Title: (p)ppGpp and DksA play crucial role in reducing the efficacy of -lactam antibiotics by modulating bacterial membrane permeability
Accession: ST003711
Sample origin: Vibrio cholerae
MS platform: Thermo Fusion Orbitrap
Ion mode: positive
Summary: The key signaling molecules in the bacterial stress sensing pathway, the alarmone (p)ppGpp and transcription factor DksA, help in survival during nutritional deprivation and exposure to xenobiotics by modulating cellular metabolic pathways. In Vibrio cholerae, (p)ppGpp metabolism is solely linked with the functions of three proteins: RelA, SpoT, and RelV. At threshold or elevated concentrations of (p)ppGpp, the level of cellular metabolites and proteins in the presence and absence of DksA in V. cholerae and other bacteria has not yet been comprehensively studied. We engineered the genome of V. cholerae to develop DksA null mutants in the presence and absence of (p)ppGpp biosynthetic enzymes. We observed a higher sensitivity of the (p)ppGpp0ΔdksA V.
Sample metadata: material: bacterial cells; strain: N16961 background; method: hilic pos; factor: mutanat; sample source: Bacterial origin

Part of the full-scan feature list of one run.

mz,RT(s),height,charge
360.9606,162,8.4e3,-
532.6850,162,8.0e3,-
169.0374,162,6.1e3,-
611.1847,162,6.0e3,-
357.2402,162,5.9e3,-
427.0876,163,2.0e4,-
176.0376,163,1.2e4,-
364.9816,163,1.1e4,-
578.7632,163,1.1e4,-
582.7577,163,1.0e4,-
422.0242,163,8.1e3,-
227.1026,163,8.0e3,-
548.6592,163,7.3e3,-
488.8567,163,6.9e3,-
305.0149,163,5.7e3,-
484.5559,165,1.6e4,-
405.1461,165,1.4e4,-
370.1741,165,1.4e4,-
452.6080,165,1.2e4,-
318.2792,165,7.5e3,-
654.6929,165,7.2e3,-
562.7893,165,6.1e3,-
204.0283,165,5.9e3,-
311.1463,167,5.0e4,-
466.5848,167,1.2e4,-
505.1835,167,9.5e3,-
427.2917,167,7.5e3,-
329.0051,167,7.3e3,-
282.2793,167,6.5e3,-
474.5741,167,6.0e3,-
309.2466,167,5.6e3,-
139.1482,167,5.6e3,-
427.3786,167,5.4e3,-
246.2064,169,6.4e4,1
269.1015,169,5.7e4,-
114.8939,169,4.5e4,-
410.6233,169,2.7e4,-
468.5819,169,2.7e4,-
266.0885,169,2.6e4,-
253.0932,169,2.5e4,-
